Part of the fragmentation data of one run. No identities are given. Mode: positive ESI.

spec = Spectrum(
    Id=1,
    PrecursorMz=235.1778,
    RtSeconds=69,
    masses=np.array([165.0023,173.0977,175.0955,189.0632,190.0000,191.0685,193.0376,207.0625,217.0459,220.0610]),
    heights=np.array([18.85,17.86,17.44,40.82,18.30,91.21,46.19,100.00,41.60,50.93])
)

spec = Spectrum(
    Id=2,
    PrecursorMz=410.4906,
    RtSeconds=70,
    masses=np.array([134.0616,157.0433,162.0838,190.0719,191.0372,283.1367,284.1326,288.3233,289.1120,290.0670]),
    heights=np.array([6.82,5.08,25.49,72.61,13.93,100.00,21.23,5.79,20.07,9.84])
)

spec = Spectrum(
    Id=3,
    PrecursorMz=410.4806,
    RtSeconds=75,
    masses=np.array([134.1415,162.1146,190.0574,283.1411,284.1717,288.9869,289.9594,391.0552,391.9951,393.0078]),
    heights=np.array([8.34,28.03,78.47,100.00,15.97,25.34,4.66,5.85,4.99,4.67])
)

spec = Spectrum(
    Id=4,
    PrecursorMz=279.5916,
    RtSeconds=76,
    masses=np.array([121.0735,147.9841,148.9941,180.0145,182.0507,219.0628,245.1796,260.0242,262.0270,263.1871]),
    heights=np.array([11.76,7.14,11.35,100.00,16.81,23.10,10.55,8.20,10.18,7.40])
)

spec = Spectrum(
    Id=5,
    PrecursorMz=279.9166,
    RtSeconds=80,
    masses=np.array([120.0451,148.0031,153.0706,180.0174,182.0481,186.0721,219.0266,249.0818,260.0041,263.1462]),
    heights=np.array([6.23,9.71,9.91,100.00,12.96,3.47,12.73,5.60,6.63,7.34])
)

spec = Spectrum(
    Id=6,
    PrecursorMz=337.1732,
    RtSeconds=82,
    masses=np.array([143.0501,189.0239,189.9903,205.0736,206.0911,221.0525,231.0256,249.0298,267.0298,268.0370]),
    heights=np.array([24.19,61.67,9.99,100.00,13.72,15.94,22.85,29.81,74.12,7.51])
)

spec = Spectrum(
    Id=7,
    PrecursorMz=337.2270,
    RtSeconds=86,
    masses=np.array([143.0235,189.0170,190.0208,205.0942,206.0514,221.0514,231.0546,249.0518,266.9983,268.0487]),
    heights=np.array([24.67,75.54,8.35,100.00,11.05,10.80,18.47,26.27,76.71,5.96])
)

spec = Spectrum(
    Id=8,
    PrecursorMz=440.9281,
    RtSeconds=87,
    masses=np.array([341.9875,342.7661,382.0059,383.0523,396.0537,397.0395,398.0092,421.0569,422.0330,423.0487]),
    heights=np.array([19.30,17.35,40.94,35.18,100.00,62.01,23.95,18.37,21.46,52.98])
)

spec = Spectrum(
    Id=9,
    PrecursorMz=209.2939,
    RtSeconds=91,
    masses=np.array([106.9273,137.0530,151.0532,163.1418,165.1100,176.0206,177.0209,181.0526,191.0712,193.8961]),
    heights=np.array([3.95,10.55,5.52,5.38,4.53,6.49,4.07,6.52,100.00,4.27])
)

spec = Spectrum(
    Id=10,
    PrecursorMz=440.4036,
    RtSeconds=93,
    masses=np.array([341.9715,342.9163,381.9843,383.0241,396.0170,397.0425,397.9766,421.0382,422.0832,423.0564]),
    heights=np.array([22.92,18.60,27.03,31.84,100.00,62.89,17.87,30.91,20.65,53.27])
)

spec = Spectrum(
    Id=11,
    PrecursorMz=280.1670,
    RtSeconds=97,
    masses=np.array([147.0725,153.0792,153.9466,180.0327,182.0426,219.0292,220.0082,249.1408,252.0045,263.2261]),
    heights=np.array([4.75,12.32,4.15,100.00,12.34,8.16,5.21,5.48,4.97,5.66])
)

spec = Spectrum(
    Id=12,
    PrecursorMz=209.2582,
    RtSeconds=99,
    masses=np.array([111.0491,113.0845,137.9905,139.0654,163.1386,176.1725,181.0845,191.0474,192.0976,195.8655]),
    heights=np.array([15.84,7.94,5.78,18.13,33.86,14.98,10.66,100.00,50.34,6.69])
)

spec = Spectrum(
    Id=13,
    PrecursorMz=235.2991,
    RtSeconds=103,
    masses=np.array([163.0584,164.9673,189.1034,189.9348,191.0705,193.0394,193.9883,207.0943,217.0307,220.0322]),
    heights=np.array([18.02,31.81,38.72,18.55,96.78,22.40,12.35,100.00,41.50,41.99])
)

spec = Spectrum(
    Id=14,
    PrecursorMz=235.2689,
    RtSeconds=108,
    masses=np.array([159.0250,163.1568,165.0517,176.1555,189.0475,191.0682,193.0585,207.0222,217.0551,220.0084]),
    heights=np.array([19.79,36.55,22.71,17.99,22.79,96.29,31.27,100.00,64.36,58.69])
)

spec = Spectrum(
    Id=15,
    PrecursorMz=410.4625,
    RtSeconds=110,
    masses=np.array([134.1194,162.1043,190.0942,191.0807,283.1596,284.1932,288.9560,289.1968,365.1333,391.1462]),
    heights=np.array([10.86,39.04,64.89,12.77,100.00,23.65,14.79,10.78,10.60,9.78])
)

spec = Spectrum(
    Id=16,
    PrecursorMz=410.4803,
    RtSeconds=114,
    masses=np.array([157.0393,162.0837,163.0818,190.0415,283.1528,284.1213,289.0685,379.0593,390.9069,393.1807]),
    heights=np.array([6.79,18.98,5.76,74.85,100.00,17.10,22.96,6.48,5.74,6.65])
)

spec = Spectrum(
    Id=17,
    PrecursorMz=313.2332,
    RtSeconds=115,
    masses=np.array([172.1822,183.0324,219.1932,221.2772,239.1192,252.1010,253.0654,257.0794,277.2347,295.1679]),
    heights=np.array([86.38,47.66,28.27,51.95,42.65,40.06,94.48,51.42,31.57,100.00])
)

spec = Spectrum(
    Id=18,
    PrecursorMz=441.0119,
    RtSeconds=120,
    masses=np.array([341.9559,382.0482,383.0187,396.0268,397.0497,399.0338,421.0848,421.9694,423.1135,424.0217]),
    heights=np.array([63.38,33.30,24.06,100.00,68.26,12.38,12.17,14.05,32.30,18.98])
)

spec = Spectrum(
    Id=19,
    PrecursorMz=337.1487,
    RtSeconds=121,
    masses=np.array([143.0569,189.0454,205.0691,206.0592,221.0495,231.0243,249.0287,267.0294,268.0620,319.1024]),
    heights=np.array([25.17,60.79,100.00,14.07,12.66,23.08,32.91,76.90,15.06,10.87])
)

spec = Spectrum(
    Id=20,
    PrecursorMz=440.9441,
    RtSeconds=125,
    masses=np.array([341.9108,342.9877,365.0120,381.9816,383.0019,396.0228,397.0508,398.0110,422.0336,423.0641]),
    heights=np.array([31.10,14.98,14.66,31.03,44.78,100.00,66.21,18.74,26.32,59.23])
)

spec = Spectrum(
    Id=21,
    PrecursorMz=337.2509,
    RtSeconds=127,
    masses=np.array([143.0213,189.0023,190.0661,205.1050,206.1374,221.0414,231.0298,249.0658,266.9885,268.0175]),
    heights=np.array([22.31,57.28,9.66,100.00,9.53,10.42,19.36,27.71,58.50,11.07])
)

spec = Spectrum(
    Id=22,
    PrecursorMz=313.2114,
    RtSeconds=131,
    masses=np.array([169.0761,172.1488,219.0622,239.2237,257.2633,267.0297,277.0404,294.1002,295.1797,297.1143]),
    heights=np.array([30.66,69.48,30.30,28.34,64.45,32.10,29.52,75.78,100.00,69.63])
)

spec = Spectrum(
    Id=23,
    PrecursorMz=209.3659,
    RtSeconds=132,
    masses=np.array([107.0527,113.0839,120.0845,131.0533,134.9588,142.0831,151.8965,165.0808,191.0613,192.0789]),
    heights=np.array([10.61,18.40,10.43,10.02,10.93,17.08,19.18,30.08,100.00,26.39])
)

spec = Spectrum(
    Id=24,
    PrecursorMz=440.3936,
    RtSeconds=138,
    masses=np.array([341.9070,342.7701,343.8621,382.0616,383.0188,396.0388,397.0353,398.0336,422.0191,423.0501]),
    heights=np.array([19.49,9.02,8.33,22.44,13.50,100.00,48.05,10.27,10.88,31.01])
)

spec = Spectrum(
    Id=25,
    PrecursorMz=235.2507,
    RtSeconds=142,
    masses=np.array([159.0679,165.0132,189.1208,189.9260,191.1262,193.0504,207.0269,217.0605,218.0481,220.0443]),
    heights=np.array([13.54,35.08,18.30,33.94,70.21,35.45,100.00,39.67,18.48,48.32])
)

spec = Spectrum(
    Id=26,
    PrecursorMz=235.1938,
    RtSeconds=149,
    masses=np.array([159.0249,163.0952,165.0641,189.0879,189.9692,191.1372,193.0384,207.0525,217.0263,220.0438]),
    heights=np.array([22.03,36.77,36.13,37.26,22.55,61.47,34.25,100.00,38.35,50.68])
)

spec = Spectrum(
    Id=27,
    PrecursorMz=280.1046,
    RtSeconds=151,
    masses=np.array([153.0407,180.0497,182.0118,218.9909,220.0243,248.1413,252.0447,262.0533,263.0887]),
    heights=np.array([12.48,100.00,8.73,10.96,8.33,3.67,3.51,4.33,5.00])
)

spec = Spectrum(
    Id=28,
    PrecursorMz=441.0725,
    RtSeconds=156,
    masses=np.array([306.0452,341.9175,342.3804,342.8891,381.9634,383.0367,396.0321,397.0543,422.0633,423.0872]),
    heights=np.array([14.87,34.57,15.23,14.40,26.44,23.93,100.00,64.60,21.12,48.05])
)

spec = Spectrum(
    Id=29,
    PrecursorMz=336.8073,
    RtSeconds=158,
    masses=np.array([143.0453,189.0289,205.0476,221.0122,231.0213,249.0921,267.0385,316.9681,317.9907,319.1058]),
    heights=np.array([18.08,73.39,96.09,10.91,26.07,18.49,100.00,97.31,25.63,11.22])
)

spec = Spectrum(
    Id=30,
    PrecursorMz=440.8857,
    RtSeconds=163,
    masses=np.array([342.0187,342.3119,382.0195,383.0190,396.0398,397.0143,398.0774,422.0197,423.0225,424.0876]),
    heights=np.array([22.57,13.99,37.60,33.67,100.00,75.10,19.47,23.88,49.34,22.86])
)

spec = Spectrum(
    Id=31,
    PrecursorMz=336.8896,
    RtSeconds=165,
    masses=np.array([143.0416,189.0195,205.0984,206.0475,221.0541,231.0274,249.0314,267.0361,316.9634,318.0135]),
    heights=np.array([25.12,66.89,100.00,9.32,10.94,19.13,27.95,79.83,77.88,18.75])
)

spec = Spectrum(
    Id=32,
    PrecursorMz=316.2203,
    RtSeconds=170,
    masses=np.array([102.1142,123.1454,128.1107,184.2362,255.0962,261.0068,280.9558,297.0054,298.1373,299.1714]),
    heights=np.array([100.00,24.38,4.19,7.11,5.89,17.16,4.11,6.30,6.79,6.67])
)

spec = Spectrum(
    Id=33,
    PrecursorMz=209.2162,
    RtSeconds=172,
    masses=np.array([124.0843,147.0221,163.1081,172.9594,180.1464,189.0167,189.9785,191.0659,192.0824,197.9281]),
    heights=np.array([7.29,9.28,4.98,12.33,4.39,5.47,11.15,100.00,6.30,5.30])
)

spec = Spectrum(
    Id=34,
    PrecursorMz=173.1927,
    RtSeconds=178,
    masses=np.array([109.1138,113.1150,125.1424,141.8359,145.0842,149.1461,153.0600,154.9601]),
    heights=np.array([4.39,16.61,4.88,22.12,11.55,6.42,43.33,100.00])
)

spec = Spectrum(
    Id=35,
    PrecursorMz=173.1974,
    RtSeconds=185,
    masses=np.array([125.0525,128.9904,130.9413,143.9902,148.9090,153.0356,155.0755,156.1376]),
    heights=np.array([13.15,8.63,30.15,8.65,11.41,27.08,100.00,16.77])
)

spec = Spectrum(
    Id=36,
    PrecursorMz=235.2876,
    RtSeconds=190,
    masses=np.array([165.0515,176.0582,189.0892,189.9587,191.0746,193.0172,207.0408,217.1343,218.1351,220.0834]),
    heights=np.array([8.73,8.44,30.64,21.08,74.37,19.07,100.00,61.08,11.28,46.51])
)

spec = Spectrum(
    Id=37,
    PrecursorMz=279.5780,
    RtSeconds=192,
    masses=np.array([109.0660,152.9814,180.0309,182.0795,219.0008,220.0222,249.1026,261.0940,262.0546,263.0623]),
    heights=np.array([16.44,15.97,100.00,26.34,63.72,28.42,17.18,19.13,20.08,18.10])
)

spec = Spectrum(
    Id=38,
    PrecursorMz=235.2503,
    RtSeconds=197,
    masses=np.array([159.0785,164.9894,189.9700,191.0535,193.0569,203.0713,207.0651,217.0244,218.0861,220.0387]),
    heights=np.array([20.19,31.81,27.29,64.01,41.09,15.54,100.00,82.47,18.30,85.25])
)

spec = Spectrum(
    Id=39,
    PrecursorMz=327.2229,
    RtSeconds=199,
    masses=np.array([133.0620,177.0519,197.1703,229.1094,239.1674,282.0345,283.1103,298.1011,308.1294,309.1206]),
    heights=np.array([100.00,38.11,10.02,11.93,18.18,24.46,20.19,13.64,17.66,16.21])
)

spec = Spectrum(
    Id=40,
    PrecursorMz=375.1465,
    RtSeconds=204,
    masses=np.array([267.0586,294.9904,296.9787,297.9926,310.9795,315.0164,338.9841,339.9880,356.9962,358.0097]),
    heights=np.array([9.40,12.95,100.00,20.17,10.00,10.93,24.77,8.85,72.75,14.95])
)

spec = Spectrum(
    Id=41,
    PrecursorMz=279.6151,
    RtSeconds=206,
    masses=np.array([178.9644,180.0440,196.9959,219.0294,223.0109,238.8984,260.0420,261.0273,262.0512,263.0087]),
    heights=np.array([20.34,100.00,32.28,54.98,55.76,22.46,58.94,33.37,31.27,45.04])
)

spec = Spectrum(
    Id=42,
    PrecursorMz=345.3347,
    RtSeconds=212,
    masses=np.array([169.0748,313.0602,314.1129,327.0804,328.1400]),
    heights=np.array([16.09,100.00,20.17,5.36,3.37])
)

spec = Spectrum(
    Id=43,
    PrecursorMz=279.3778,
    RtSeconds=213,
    masses=np.array([120.0892,180.0271,219.0343,233.0771,236.0638,243.1367,249.0552,259.9997,260.9267,262.0192]),
    heights=np.array([16.39,88.33,51.42,30.20,17.26,12.10,12.38,100.00,28.81,17.43])
)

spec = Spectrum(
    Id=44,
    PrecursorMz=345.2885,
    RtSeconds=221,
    masses=np.array([169.0159,244.1449,300.0223,304.9227,313.0587,314.0750,326.0921,327.0700,328.0849,336.8793]),
    heights=np.array([14.27,6.36,7.94,7.16,100.00,11.68,13.31,27.42,10.84,6.23])
)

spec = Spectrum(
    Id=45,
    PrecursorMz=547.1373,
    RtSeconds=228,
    masses=np.array([285.0052,285.9574,376.1294,483.1025,502.0792,527.8965,528.1281,529.0187,529.9855,530.9844]),
    heights=np.array([100.00,15.15,3.76,5.22,4.49,4.65,6.98,11.98,9.82,8.23])
)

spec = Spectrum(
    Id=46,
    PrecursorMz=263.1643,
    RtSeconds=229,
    masses=np.array([163.0661,177.0945,184.9863,199.0464,217.0124,243.1624,244.1241,244.9910,245.9891,246.8771]),
    heights=np.array([6.87,9.78,7.90,6.54,26.76,14.49,5.90,100.00,21.41,15.73])
)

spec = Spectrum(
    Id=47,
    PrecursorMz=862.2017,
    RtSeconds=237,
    masses=np.array([600.0255,600.9093,601.8734,602.8773,841.9244,860.0389]),
    heights=np.array([5.48,100.00,43.67,10.53,3.39,13.05])
)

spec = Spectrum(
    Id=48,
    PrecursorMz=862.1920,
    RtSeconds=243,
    masses=np.array([529.8877,563.9039,572.8796,600.8602,601.8582,602.8605,612.9525,616.8694,633.8124,828.8799]),
    heights=np.array([63.51,20.96,30.89,100.00,65.49,23.53,60.93,44.13,50.60,21.69])
)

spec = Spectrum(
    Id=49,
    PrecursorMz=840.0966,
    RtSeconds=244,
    masses=np.array([516.8302,517.9326,561.8091,590.8683,608.8458,794.7753,819.8590,820.8231,821.8422,837.8392]),
    heights=np.array([4.84,14.39,8.03,8.70,5.57,6.94,10.77,9.85,7.54,100.00])
)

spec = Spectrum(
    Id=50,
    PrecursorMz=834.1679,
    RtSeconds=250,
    masses=np.array([513.9044,514.9194,515.8875,586.8772,587.8618,603.8605,604.8361,815.8695,816.8490,831.8710]),
    heights=np.array([71.92,22.47,8.10,59.13,12.77,100.00,22.71,20.87,9.50,8.62])
)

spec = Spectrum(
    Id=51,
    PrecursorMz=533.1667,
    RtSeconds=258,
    masses=np.array([271.0020,284.9734,285.9802,470.1557,499.1016,513.9847,514.7081,514.9841,516.1256,517.1534]),
    heights=np.array([19.54,100.00,12.26,5.22,4.04,3.28,3.79,4.03,6.90,23.12])
)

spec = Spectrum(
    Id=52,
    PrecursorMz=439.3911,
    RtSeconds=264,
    masses=np.array([169.1059,240.1281,257.1293,368.1447,394.1528,411.2163,412.2424,421.1820,422.1832,423.0927]),
    heights=np.array([14.33,38.16,24.48,7.64,8.20,100.00,31.47,45.95,18.29,7.91])
)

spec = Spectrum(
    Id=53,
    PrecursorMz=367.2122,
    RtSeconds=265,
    masses=np.array([316.9798,317.9603,334.9661,335.9686,348.9741]),
    heights=np.array([51.56,7.37,100.00,16.25,12.56])
)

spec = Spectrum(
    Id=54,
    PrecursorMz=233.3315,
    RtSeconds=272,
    masses=np.array([112.0530,141.9281,173.0691,188.2096,189.0388,205.0692,209.9280,213.1889,215.1000,216.0532]),
    heights=np.array([17.42,20.47,53.08,14.70,32.96,37.52,27.25,100.00,16.67,18.76])
)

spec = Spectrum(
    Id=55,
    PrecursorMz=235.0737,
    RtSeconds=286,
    masses=np.array([177.1382,189.9701,191.0238,192.0858,193.0679,199.1145,207.0922,215.0993,217.0560,220.0066]),
    heights=np.array([14.98,6.41,100.00,13.49,6.58,6.27,13.81,6.88,12.48,7.56])
)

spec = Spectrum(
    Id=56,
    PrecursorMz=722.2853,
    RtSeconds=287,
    masses=np.array([575.2954,576.3246,704.3744,705.3176,706.4160,720.3815]),
    heights=np.array([3.72,5.19,26.68,9.47,3.81,100.00])
)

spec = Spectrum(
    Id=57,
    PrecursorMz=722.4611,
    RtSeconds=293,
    masses=np.array([414.2822,576.3357,577.3365,704.3694,705.3337,706.4214,720.3610]),
    heights=np.array([8.33,12.12,8.69,100.00,52.15,11.27,20.86])
)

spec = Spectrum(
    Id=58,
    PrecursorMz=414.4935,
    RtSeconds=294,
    masses=np.array([271.0359,303.0827,354.0821,369.1516,378.1180,383.0363,395.0615,396.0513,396.2819,397.1155]),
    heights=np.array([16.22,17.30,25.73,13.02,12.68,20.53,31.74,100.00,65.97,44.70])
)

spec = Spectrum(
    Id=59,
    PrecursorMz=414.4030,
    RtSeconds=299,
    masses=np.array([236.0075,250.9606,251.9863,371.0586,384.0013]),
    heights=np.array([3.14,100.00,11.36,14.54,4.81])
)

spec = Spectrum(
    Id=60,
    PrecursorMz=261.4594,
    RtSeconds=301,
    masses=np.array([163.0122,178.0843,203.1601,217.0305,218.0218,218.9853,234.9598,243.0444,244.0082,245.0572]),
    heights=np.array([36.30,29.98,49.22,57.23,42.02,99.46,41.97,96.04,60.16,100.00])
)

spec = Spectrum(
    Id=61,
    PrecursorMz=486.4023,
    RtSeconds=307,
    masses=np.array([320.0279,417.1558,442.0362,443.0448,454.0592,456.1243,467.1068,468.0725,469.0667,470.1267]),
    heights=np.array([32.15,32.52,82.47,33.47,28.15,28.10,100.00,98.97,97.02,66.99])
)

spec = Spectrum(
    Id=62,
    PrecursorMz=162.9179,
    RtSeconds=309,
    masses=np.array([107.1213,119.0559,121.1450,135.0463,143.9279,145.1094]),
    heights=np.array([100.00,17.53,7.18,77.78,38.70,9.13])
)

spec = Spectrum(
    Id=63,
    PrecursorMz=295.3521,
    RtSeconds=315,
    masses=np.array([173.0218,195.0846,209.1156,250.8968,253.2718,265.0253,275.8041,277.1171,278.0757,284.3165]),
    heights=np.array([11.53,17.99,10.17,13.20,9.63,19.52,8.31,55.96,100.00,9.83])
)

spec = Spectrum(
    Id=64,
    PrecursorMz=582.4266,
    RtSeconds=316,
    masses=np.array([278.0856,296.0306,326.0620,516.1573,534.1597,546.1943,547.1906,563.0392,564.2124,565.1290]),
    heights=np.array([17.97,48.61,18.16,25.49,100.00,47.17,19.26,16.82,46.53,21.22])
)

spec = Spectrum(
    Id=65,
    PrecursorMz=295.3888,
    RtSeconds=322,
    masses=np.array([121.0973,133.0618,207.0563,208.1701,233.0702,237.0414,265.1453,276.0662,277.1350,278.1572]),
    heights=np.array([6.56,6.39,44.04,8.94,7.04,7.42,9.41,18.19,100.00,12.96])
)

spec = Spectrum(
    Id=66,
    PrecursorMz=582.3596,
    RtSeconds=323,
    masses=np.array([295.1570,296.1583,534.1740,535.1260,545.1273,546.1698,563.0523,564.1014,565.1888,566.0875]),
    heights=np.array([62.55,13.00,23.13,11.52,12.41,13.62,100.00,43.63,25.98,12.15])
)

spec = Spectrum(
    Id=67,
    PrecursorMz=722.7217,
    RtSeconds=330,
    masses=np.array([378.3038,379.2903,396.2667,414.2896,576.3152,577.2949,704.3786,705.3426,706.3879,720.3448]),
    heights=np.array([75.86,27.91,23.24,22.97,64.10,37.11,100.00,69.21,26.23,25.40])
)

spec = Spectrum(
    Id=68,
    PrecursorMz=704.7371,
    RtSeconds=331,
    masses=np.array([396.3030,397.2914,398.3056,461.0537,558.3029,559.3386,560.3424,684.9999,685.9745,687.1256]),
    heights=np.array([35.89,16.94,30.28,13.33,100.00,47.10,93.05,24.23,22.88,15.02])
)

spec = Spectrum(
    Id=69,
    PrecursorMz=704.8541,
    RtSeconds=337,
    masses=np.array([364.2704,365.3315,379.3074,380.3669,396.2976,398.2760,558.3113,559.3435,560.3245,561.3484]),
    heights=np.array([24.04,13.36,18.98,16.38,29.57,36.61,48.23,27.54,100.00,29.83])
)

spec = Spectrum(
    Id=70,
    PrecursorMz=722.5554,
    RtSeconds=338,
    masses=np.array([253.1573,560.4006,704.3923,705.3378,706.3510]),
    heights=np.array([3.76,4.27,100.00,40.16,10.46])
)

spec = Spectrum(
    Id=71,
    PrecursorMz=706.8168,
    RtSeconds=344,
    masses=np.array([398.2663,399.3373,440.3292,528.4377,529.6466,560.3600,561.3124,562.2958]),
    heights=np.array([29.11,13.14,4.25,4.47,3.72,100.00,73.46,22.71])
)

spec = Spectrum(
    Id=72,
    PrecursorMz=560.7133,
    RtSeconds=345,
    masses=np.array([211.1283,366.2397,367.1884,380.3287,381.3150,385.3672,398.3577,399.2076,400.3011,400.4745]),
    heights=np.array([4.33,4.71,5.48,12.62,8.61,3.72,100.00,17.38,3.89,4.07])
)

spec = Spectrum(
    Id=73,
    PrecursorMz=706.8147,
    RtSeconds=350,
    masses=np.array([367.4026,380.3817,398.3503,399.2961,560.3835,561.3591,562.3254,563.2721]),
    heights=np.array([3.43,6.78,52.08,16.84,85.52,100.00,17.83,4.72])
)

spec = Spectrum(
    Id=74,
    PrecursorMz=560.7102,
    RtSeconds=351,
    masses=np.array([366.2212,367.2405,380.2798,380.3888,381.2856,398.3117,399.3011,400.3189,543.0848,544.1475]),
    heights=np.array([7.57,4.39,22.12,4.72,6.15,100.00,28.21,6.51,12.18,25.73])
)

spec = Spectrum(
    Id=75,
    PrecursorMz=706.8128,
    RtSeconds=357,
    masses=np.array([381.3777,398.3382,399.3474,400.3948,560.3478,561.3312,562.3488]),
    heights=np.array([3.37,47.39,29.44,7.17,100.00,60.31,20.99])
)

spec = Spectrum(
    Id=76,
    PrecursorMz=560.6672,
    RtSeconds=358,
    masses=np.array([380.3111,398.2728,399.3157,400.4142,486.1859,541.0881,542.1232,542.3258,543.0357,544.0435]),
    heights=np.array([23.19,100.00,30.77,10.50,10.74,19.64,12.48,13.38,22.32,17.93])
)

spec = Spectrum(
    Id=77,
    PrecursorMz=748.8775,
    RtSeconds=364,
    masses=np.array([398.3017,399.3955,560.3514,561.3571,588.2914,589.3026,590.2872,603.3114,688.3668,689.4011]),
    heights=np.array([33.89,18.86,54.71,40.63,100.00,87.46,22.76,23.88,72.20,52.44])
)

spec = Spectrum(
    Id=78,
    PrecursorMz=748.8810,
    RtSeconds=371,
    masses=np.array([398.3381,560.3295,561.3146,588.2925,589.2922,688.3306,689.3360,729.2007,729.9738,731.0248]),
    heights=np.array([47.25,60.65,31.87,100.00,63.06,69.26,65.62,55.83,31.21,43.19])
)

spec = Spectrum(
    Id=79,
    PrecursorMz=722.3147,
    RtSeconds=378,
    masses=np.array([204.1581,676.3119,690.3340,691.3123,692.2767,703.0459,704.3536,705.3757,706.4425,720.3660]),
    heights=np.array([16.92,7.90,71.97,28.49,10.66,8.92,100.00,62.30,9.68,56.93])
)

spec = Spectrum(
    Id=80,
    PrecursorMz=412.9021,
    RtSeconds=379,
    masses=np.array([364.1153,382.0800,384.3351,393.0920,394.1160,395.1689,396.1607,396.3647,397.2787,411.2590]),
    heights=np.array([34.23,100.00,27.32,54.49,48.58,34.20,91.02,33.79,28.76,31.93])
)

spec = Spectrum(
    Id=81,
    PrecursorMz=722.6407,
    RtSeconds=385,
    masses=np.array([380.3620,397.1827,415.2893,690.3056,691.4033,703.0408,704.0125,704.3661,705.3124,720.3221]),
    heights=np.array([21.67,18.48,15.49,38.28,23.23,51.56,31.49,100.00,56.93,50.88])
)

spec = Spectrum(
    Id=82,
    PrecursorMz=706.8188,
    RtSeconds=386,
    masses=np.array([387.1391,389.1711,398.3104,399.3572,560.3278,561.3669,562.3344,563.4553,687.1641,688.0838]),
    heights=np.array([9.80,5.66,53.47,23.91,100.00,69.12,25.14,6.79,6.23,7.86])
)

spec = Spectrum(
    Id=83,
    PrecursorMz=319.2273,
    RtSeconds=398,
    masses=np.array([286.9638,287.9630,305.0010]),
    heights=np.array([100.00,17.00,11.23])
)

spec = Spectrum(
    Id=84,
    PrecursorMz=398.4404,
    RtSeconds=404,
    masses=np.array([126.1445,147.1291,157.0602,159.1048,253.1690,327.2823,328.2128,380.3207,382.2744,383.1963]),
    heights=np.array([38.75,42.65,100.00,41.82,40.33,58.59,56.45,38.77,90.53,43.09])
)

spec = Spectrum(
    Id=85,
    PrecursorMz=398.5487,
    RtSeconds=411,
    masses=np.array([157.1074,159.1130,183.1569,197.1192,253.1432,285.1104,327.2761,337.2377,382.1192,383.2751]),
    heights=np.array([78.56,51.61,40.06,55.62,90.58,41.50,100.00,46.04,95.95,72.02])
)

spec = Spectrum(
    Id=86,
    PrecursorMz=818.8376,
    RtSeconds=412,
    masses=np.array([672.4406,673.4523,704.3830,705.3613,706.3619,816.5554]),
    heights=np.array([9.53,7.30,100.00,69.45,24.66,4.02])
)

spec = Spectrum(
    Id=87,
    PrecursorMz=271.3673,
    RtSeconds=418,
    masses=np.array([144.0693,217.1828,227.2426,235.1470,237.0726,251.9560,252.2424,253.1514,255.1166,256.1782]),
    heights=np.array([40.70,26.90,21.09,41.65,35.69,28.08,100.00,99.95,46.12,82.91])
)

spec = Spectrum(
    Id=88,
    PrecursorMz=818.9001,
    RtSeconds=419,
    masses=np.array([672.5699,704.4001,705.3654,706.3457,788.4322,789.4669]),
    heights=np.array([3.07,100.00,66.11,20.32,7.87,4.59])
)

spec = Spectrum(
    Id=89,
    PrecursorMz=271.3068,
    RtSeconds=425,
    masses=np.array([125.0588,157.0922,175.1310,206.9932,235.2398,236.2405,239.0843,252.2044,253.1340,254.1376]),
    heights=np.array([23.02,16.91,48.22,19.07,45.48,20.26,15.20,20.96,100.00,24.69])
)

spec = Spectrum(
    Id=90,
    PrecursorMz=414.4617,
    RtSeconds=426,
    masses=np.array([150.1378,151.1818,204.1680,326.2065,381.9203,382.2725,383.2660,396.2664,397.2820,398.1587]),
    heights=np.array([100.00,26.03,74.37,10.18,10.41,71.39,10.82,83.69,31.93,11.02])
)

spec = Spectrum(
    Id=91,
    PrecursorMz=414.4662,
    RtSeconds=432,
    masses=np.array([150.1339,204.1350,271.1804,309.0219,353.0874,382.2667,383.1751,395.1707,396.1645,397.1714]),
    heights=np.array([32.50,21.89,7.67,10.27,19.03,33.86,9.89,40.19,100.00,33.47])
)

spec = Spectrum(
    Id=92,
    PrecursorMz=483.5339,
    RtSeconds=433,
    masses=np.array([214.1085,215.0676,232.0728,299.1591,373.2538,423.2284,464.2327,465.1820,466.2256,467.2083]),
    heights=np.array([56.05,15.31,16.96,25.51,9.36,18.49,19.03,46.63,100.00,66.55])
)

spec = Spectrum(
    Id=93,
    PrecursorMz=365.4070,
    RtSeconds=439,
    masses=np.array([189.0893,233.1079,263.1357,347.1390,348.1221]),
    heights=np.array([10.38,5.12,4.50,100.00,21.68])
)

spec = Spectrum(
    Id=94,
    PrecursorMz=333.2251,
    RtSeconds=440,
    masses=np.array([172.1193,278.2511,286.9857,287.9577,296.2448,297.2066,300.9835,304.9459,314.2136,315.1248]),
    heights=np.array([4.24,3.31,100.00,13.49,28.34,5.44,10.41,8.79,8.29,6.74])
)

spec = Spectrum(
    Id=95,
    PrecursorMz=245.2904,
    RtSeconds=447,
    masses=np.array([176.9677,184.1251,186.9608,199.0557,216.2403,225.1045,226.0821,226.9156,228.0030,229.0078]),
    heights=np.array([9.33,5.95,13.66,8.89,9.17,5.40,7.63,23.45,100.00,24.96])
)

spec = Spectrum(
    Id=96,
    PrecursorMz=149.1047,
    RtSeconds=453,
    masses=np.array([107.0394,118.8963,129.0093,130.0513,130.9670]),
    heights=np.array([100.00,40.80,18.20,24.72,18.43])
)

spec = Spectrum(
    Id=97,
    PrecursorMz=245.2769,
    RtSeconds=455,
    masses=np.array([120.1288,185.1367,189.1522,208.0368,213.1376,217.1472,226.9989,227.1349,227.9696,229.0101]),
    heights=np.array([26.68,21.91,23.11,16.56,17.48,38.77,27.27,16.24,100.00,28.10])
)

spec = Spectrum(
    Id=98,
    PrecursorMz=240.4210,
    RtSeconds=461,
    masses=np.array([178.0310,178.1790,179.0280,183.1144,187.2094,193.0701,205.1782,221.0910,223.2488,235.9971]),
    heights=np.array([28.44,24.07,23.44,100.00,27.59,24.72,20.30,70.07,24.73,34.45])
)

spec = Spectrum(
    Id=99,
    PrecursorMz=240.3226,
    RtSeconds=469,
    masses=np.array([109.1379,121.1245,122.0615,142.9280,165.0245,170.9906,205.1682,211.1091,221.1733,223.0797]),
    heights=np.array([59.67,26.54,24.44,35.21,23.58,24.87,69.29,28.22,100.00,85.99])
)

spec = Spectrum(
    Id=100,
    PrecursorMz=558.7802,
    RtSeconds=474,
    masses=np.array([306.0629,307.0915,308.0723,309.0823,470.1066,471.0966,488.1209,489.0960,515.2002,540.1498]),
    heights=np.array([34.67,84.67,56.84,9.88,13.77,7.08,100.00,36.21,17.32,12.45])
)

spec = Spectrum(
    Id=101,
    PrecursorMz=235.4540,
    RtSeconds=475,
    masses=np.array([101.1238,107.1287,119.1469,121.1608,175.1555,176.1600,179.1278,199.1678,217.1536,218.1632]),
    heights=np.array([13.13,8.17,8.82,27.25,100.00,9.11,13.49,47.00,87.30,11.63])
)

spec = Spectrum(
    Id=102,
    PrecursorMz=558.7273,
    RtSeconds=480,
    masses=np.array([306.0627,307.0750,308.0444,309.0836,470.1082,488.1034,489.1461,515.1160,540.1110,541.1677]),
    heights=np.array([23.25,56.98,40.36,8.81,18.47,100.00,26.86,15.83,21.11,18.60])
)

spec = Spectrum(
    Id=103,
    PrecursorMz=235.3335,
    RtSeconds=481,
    masses=np.array([101.0941,119.1230,121.1217,133.1385,175.1166,179.0871,189.1569,190.1655,199.1079,217.1170]),
    heights=np.array([10.90,11.00,12.70,8.26,62.79,20.30,62.11,6.67,28.30,100.00])
)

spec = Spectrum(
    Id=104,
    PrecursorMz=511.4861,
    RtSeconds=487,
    masses=np.array([214.0831,215.0860,232.1527,396.2967,397.2794,398.2334,400.2898,493.3222,494.2523,495.2643]),
    heights=np.array([59.28,10.99,4.84,100.00,23.88,9.65,10.68,11.08,94.78,29.39])
)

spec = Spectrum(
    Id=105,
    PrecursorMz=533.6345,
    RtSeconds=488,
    masses=np.array([363.1464,386.2662,387.2100,388.1922,405.2425,406.3203,488.2170,489.2636,516.2083,517.2480]),
    heights=np.array([14.22,18.12,40.33,21.52,52.00,17.31,84.72,28.30,100.00,25.32])
)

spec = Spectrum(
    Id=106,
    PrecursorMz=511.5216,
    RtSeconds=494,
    masses=np.array([214.0851,215.0683,232.0794,396.2852,397.3356,398.3550,492.1119,493.2070,494.2165,495.1971]),
    heights=np.array([64.75,11.11,13.16,72.90,25.95,13.13,11.02,25.42,100.00,45.31])
)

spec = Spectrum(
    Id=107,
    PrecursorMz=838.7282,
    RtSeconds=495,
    masses=np.array([489.1790,490.2083,614.2124,652.1920,653.1887,679.2266,697.2153,810.3636,820.2372,821.2717]),
    heights=np.array([70.90,18.31,37.01,100.00,34.69,23.60,21.45,22.68,42.41,17.03])
)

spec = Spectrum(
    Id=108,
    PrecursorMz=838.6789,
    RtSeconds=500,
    masses=np.array([489.2118,490.1470,614.1731,652.1990,653.2164,679.2172,697.2516,810.3384,820.3090,821.2762]),
    heights=np.array([93.26,26.27,54.49,97.07,23.39,34.06,26.68,32.79,100.00,57.37])
)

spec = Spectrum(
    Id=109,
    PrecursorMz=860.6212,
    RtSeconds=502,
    masses=np.array([465.2743,612.2244,628.2499,636.1631,658.2441,674.2149,675.1866,832.3513,842.2968,843.3044]),
    heights=np.array([14.49,13.07,10.92,17.49,20.37,100.00,39.18,11.85,44.51,15.31])
)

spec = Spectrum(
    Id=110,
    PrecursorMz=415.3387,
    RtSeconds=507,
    masses=np.array([119.1278,120.1179,127.0769,133.0986,151.0864,247.0126,277.0359,279.0670,295.0568,397.1281]),
    heights=np.array([100.00,7.74,8.60,18.15,4.87,7.20,12.76,9.44,41.50,18.60])
)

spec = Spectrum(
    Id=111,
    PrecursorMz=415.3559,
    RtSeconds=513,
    masses=np.array([117.1330,119.1186,120.1333,127.0532,133.0662,259.0207,277.0134,279.0888,295.0823,397.1492]),
    heights=np.array([5.19,100.00,8.07,6.84,20.25,8.59,14.92,10.42,37.16,15.45])
)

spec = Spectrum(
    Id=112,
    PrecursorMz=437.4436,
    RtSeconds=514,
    masses=np.array([161.0889,303.0648,304.0501,305.1588,377.0773,393.2641,407.1815,417.2490,418.3221,419.2505]),
    heights=np.array([17.22,100.00,16.99,5.47,5.82,5.50,10.75,7.40,5.27,7.81])
)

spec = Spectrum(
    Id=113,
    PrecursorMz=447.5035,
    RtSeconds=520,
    masses=np.array([247.1571,248.1933,411.2518,412.3311,428.2999,429.3037,430.2779,431.2935]),
    heights=np.array([60.84,10.63,5.09,3.06,3.63,100.00,25.59,5.00])
)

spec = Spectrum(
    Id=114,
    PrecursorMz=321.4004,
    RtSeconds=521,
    masses=np.array([220.0827,224.0299,261.1489,262.0897,267.0529,287.9988,290.0856,291.1352,303.1222,305.2574]),
    heights=np.array([8.96,6.93,100.00,22.85,5.53,9.92,14.61,7.15,12.15,12.72])
)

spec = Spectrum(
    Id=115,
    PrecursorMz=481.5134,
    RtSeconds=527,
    masses=np.array([297.0850,396.1264,419.2892,420.2294,437.2364,438.0886,438.2487,445.1464,463.2293,464.2647]),
    heights=np.array([8.85,4.48,45.43,13.48,4.17,5.37,6.07,6.71,100.00,28.05])
)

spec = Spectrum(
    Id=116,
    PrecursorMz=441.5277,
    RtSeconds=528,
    masses=np.array([309.1954,325.1588,327.1431,341.1362,353.1657,354.2238,395.2126,423.2689,424.2059,425.2941]),
    heights=np.array([32.98,36.62,100.00,50.49,97.95,42.65,34.28,93.51,40.21,37.35])
)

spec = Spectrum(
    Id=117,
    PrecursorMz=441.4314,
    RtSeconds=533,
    masses=np.array([161.1204,279.2064,299.1355,327.1580,353.1624,405.2143,422.2289,423.2621,424.2671,425.2659]),
    heights=np.array([100.00,21.36,11.31,28.37,32.20,11.06,11.15,78.12,18.10,10.61])
)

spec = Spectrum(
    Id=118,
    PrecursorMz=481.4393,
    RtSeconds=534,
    masses=np.array([281.0778,282.0569,283.0746,419.2328,462.2459,463.2551,464.2596,465.1675]),
    heights=np.array([100.00,35.23,4.32,8.04,14.81,21.66,10.58,3.37])
)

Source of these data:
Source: Fungi
Mass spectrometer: amaZon X
Preparation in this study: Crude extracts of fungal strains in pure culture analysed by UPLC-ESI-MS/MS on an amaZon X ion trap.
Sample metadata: setting: root endosphere isolate; material: crude extract of pure fungal culture; method: UPLC-ESI-MS/MS, amaZon X
Data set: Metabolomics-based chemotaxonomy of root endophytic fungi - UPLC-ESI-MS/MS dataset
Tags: Endophytes, Fungi
Repository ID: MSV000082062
